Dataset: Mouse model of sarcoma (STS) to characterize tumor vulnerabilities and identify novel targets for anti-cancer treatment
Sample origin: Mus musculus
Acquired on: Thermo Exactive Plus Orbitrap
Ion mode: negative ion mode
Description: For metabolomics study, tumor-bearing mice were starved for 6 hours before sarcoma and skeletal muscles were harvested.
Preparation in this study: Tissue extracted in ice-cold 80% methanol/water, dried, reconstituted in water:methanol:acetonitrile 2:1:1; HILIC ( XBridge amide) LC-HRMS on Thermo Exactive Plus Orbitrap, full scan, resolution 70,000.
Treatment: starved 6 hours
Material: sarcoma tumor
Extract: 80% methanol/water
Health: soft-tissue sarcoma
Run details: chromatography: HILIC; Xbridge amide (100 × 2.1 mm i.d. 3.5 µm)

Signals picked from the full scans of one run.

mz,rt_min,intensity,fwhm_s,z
98.025,1.91,5.2e4,26,-
135.895,1.91,5.1e4,12,-
79.957,1.91,3.9e4,9,-
72.993,1.91,3.6e4,20,-
148.040,1.91,3.5e4,23,-
137.024,1.91,3.5e4,18,-
229.144,1.91,2.7e4,5,-
113.024,1.91,2.6e4,11,-
228.161,1.91,2.5e4,7,-
143.071,1.91,2.3e4,19,-
192.067,1.93,3.1e5,10,1
160.842,1.93,2.7e5,19,-
162.839,1.93,2.7e5,20,-
197.808,1.93,1.4e5,12,-
189.004,1.93,1.2e5,12,-
96.970,1.93,1.1e5,11,-
321.095,1.93,1.1e5,6,-
202.108,1.93,8.4e4,7,-
204.067,1.93,8.2e4,10,-
128.901,1.93,7.7e4,8,-
164.836,1.93,7.6e4,8,-
168.914,1.93,7.2e4,8,-
215.129,1.93,7.0e4,10,-
178.978,1.93,6.0e4,8,-
112.988,1.93,5.7e4,6,-
78.959,1.93,5.6e4,12,-
75.009,1.93,5.5e4,17,-
134.865,1.93,5.5e4,15,-
112.923,1.93,5.5e4,10,-
152.937,1.93,5.1e4,11,-
129.019,1.93,5.0e4,8,-
236.093,1.93,4.9e4,6,-
170.911,1.93,4.3e4,8,-
154.934,1.93,4.1e4,11,-
173.118,1.93,4.1e4,12,-
140.872,1.93,3.6e4,21,-
173.886,1.93,3.4e4,8,-
150.948,1.93,3.3e4,7,-
256.134,1.93,3.3e4,14,-
127.897,1.93,3.2e4,10,-
230.997,1.93,3.0e4,6,-
168.022,1.93,2.7e4,15,-
347.040,1.93,2.7e4,10,-
74.025,1.93,2.6e4,11,-
153.869,1.93,2.5e4,6,-
136.863,1.93,2.5e4,7,-
156.991,1.93,2.4e4,15,-
132.900,1.93,2.2e4,10,-
127.040,1.93,2.2e4,13,-
164.072,1.93,2.2e4,11,-
132.049,1.93,2.1e4,14,-
145.087,1.93,2.0e4,6,-
123.902,1.95,2.4e5,13,-
192.959,1.95,2.3e5,8,-
176.981,1.95,1.5e5,8,-
174.992,1.95,1.0e5,10,-
194.956,1.95,7.2e4,8,-
110.926,1.95,6.9e4,8,-
162.948,1.95,5.2e4,7,-
159.015,1.95,4.9e4,7,-
161.009,1.95,4.6e4,7,-
116.043,1.95,4.3e4,11,-
206.082,1.95,4.1e4,7,-
262.784,1.95,3.9e4,8,-
189.008,1.95,3.0e4,6,-
150.887,1.95,2.7e4,20,-
297.098,1.95,2.0e4,8,-
131.071,1.97,1.4e5,13,-
198.925,1.97,1.1e5,17,-
89.015,1.97,1.1e5,18,-
162.843,1.97,8.1e4,7,-
172.098,1.97,7.7e4,12,-
89.033,1.97,7.5e4,5,-
164.840,1.97,7.4e4,7,-
261.938,1.97,7.1e4,6,-
125.900,1.97,6.6e4,12,-
204.825,1.97,3.4e4,10,-
174.839,1.97,3.2e4,6,-
166.836,1.97,3.0e4,5,-
202.828,1.97,2.8e4,7,-
126.031,1.97,2.0e4,13,-
158.847,1.97,1.6e4,17,-
71.014,1.99,2.7e5,8,-
159.905,1.99,2.1e5,8,-
247.014,1.99,1.7e5,10,-
171.027,1.99,1.6e5,13,-
167.021,1.99,1.5e5,23,-
178.051,1.99,1.3e5,26,-
223.977,1.99,9.8e4,11,-
145.051,1.99,9.8e4,17,-
171.015,1.99,9.2e4,7,-
200.922,1.99,9.0e4,10,-
222.969,1.99,9.0e4,10,-
259.941,1.99,8.9e4,7,-
146.970,1.99,8.8e4,10,-
89.019,1.99,7.1e4,8,-
119.947,1.99,6.9e4,14,-
158.082,1.99,6.2e4,24,-
171.889,1.99,6.0e4,11,-
252.980,1.99,5.6e4,13,-
206.992,1.99,5.3e4,6,-
148.980,1.99,5.3e4,17,-
231.036,1.99,4.9e4,10,-
237.002,1.99,4.7e4,8,-
225.974,1.99,4.3e4,11,-
148.968,1.99,4.2e4,6,-
186.925,1.99,4.1e4,5,-
220.971,1.99,3.8e4,18,-
264.781,1.99,3.2e4,7,-
212.939,1.99,2.8e4,5,-
210.942,1.99,2.7e4,13,-
208.935,1.99,2.6e4,6,-
260.787,1.99,2.5e4,8,-
239.000,1.99,2.5e4,10,-
206.822,1.99,1.9e4,10,-
277.024,1.99,1.8e4,6,-
136.877,2.01,1.1e5,21,-
89.015,2.01,8.3e4,7,-
118.969,2.01,2.5e4,12,-
166.011,2.01,2.2e4,12,-
270.798,2.01,1.1e4,12,-
146.983,2.03,1.6e5,18,-
201.038,2.03,1.0e5,13,-
340.286,2.03,1.0e5,11,1
388.307,2.03,9.6e4,11,1
88.041,2.03,9.6e4,30,-
125.900,2.03,4.8e4,14,-
79.957,2.03,2.4e4,14,-
186.942,2.03,2.4e4,10,-
266.804,2.03,1.9e4,13,-
384.312,2.05,2.1e5,19,1
138.875,2.05,1.2e5,21,-
88.997,2.05,1.1e5,14,-
130.087,2.05,8.4e4,61,-
283.248,2.05,6.4e4,21,-
360.268,2.05,6.1e4,17,-
319.241,2.05,4.5e4,21,-
280.265,2.05,4.0e4,12,-
152.884,2.05,3.2e4,17,-
464.277,2.05,2.6e4,12,-
283.243,2.05,2.4e4,8,-
336.259,2.05,1.1e4,8,-
321.238,2.05,1.1e4,14,-
286.273,2.05,9.0e3,19,-
117.056,2.07,2.7e5,14,-
301.254,2.07,7.7e4,13,-
70.817,2.07,2.6e4,18,-
124.991,2.09,2.8e5,7,-
178.000,2.09,6.2e4,27,-
391.263,2.09,5.0e4,12,-
150.005,2.09,1.0e4,11,-
365.247,2.11,1.6e5,12,1
415.307,2.11,1.5e5,13,1
89.052,2.11,1.5e5,15,-
208.986,2.11,1.4e5,14,-
205.035,2.11,1.0e5,13,-
89.006,2.11,5.4e4,15,-
433.317,2.11,4.2e4,18,1
285.020,2.11,4.2e4,13,-
114.056,2.11,4.0e4,27,-
263.041,2.11,3.3e4,6,-
316.241,2.11,3.1e4,11,-
135.031,2.11,2.1e4,11,-
461.088,2.11,2.1e4,17,-
181.974,2.11,1.2e4,11,-
293.081,2.11,1.2e4,17,-
173.009,2.13,1.5e5,14,-
298.990,2.13,1.1e5,17,-
99.045,2.13,2.1e4,18,-
176.039,2.13,1.8e4,10,-
199.072,2.13,1.2e4,8,-
748.526,2.13,9.8e3,12,-
148.864,2.15,1.5e5,21,-
263.059,2.15,2.9e4,13,-
118.059,2.15,2.7e4,8,-
135.990,2.15,2.5e4,15,-
222.077,2.15,2.2e4,12,-
306.040,2.15,1.9e4,7,-
124.988,2.15,1.6e4,12,-
277.156,2.15,1.2e4,19,-
155.908,2.15,1.0e4,7,-
216.088,2.15,7.2e3,10,-
293.033,2.17,2.6e5,17,-
186.046,2.17,1.0e5,23,-
112.988,2.17,8.2e4,14,-
283.083,2.17,6.8e4,32,-
146.082,2.17,1.9e4,13,-
244.012,2.17,1.7e4,13,-
127.015,2.17,9.5e3,12,-
80.917,2.19,3.4e5,23,-
326.307,2.19,3.0e5,11,1
96.922,2.19,1.4e5,35,-
88.996,2.19,1.4e5,14,-
178.018,2.19,6.2e4,19,-
210.983,2.19,4.5e4,14,-
201.113,2.19,3.2e4,6,-
144.002,2.19,2.5e4,10,-
283.285,2.19,2.0e4,7,-
261.055,2.19,9.9e3,12,-
174.012,2.19,8.7e3,14,-
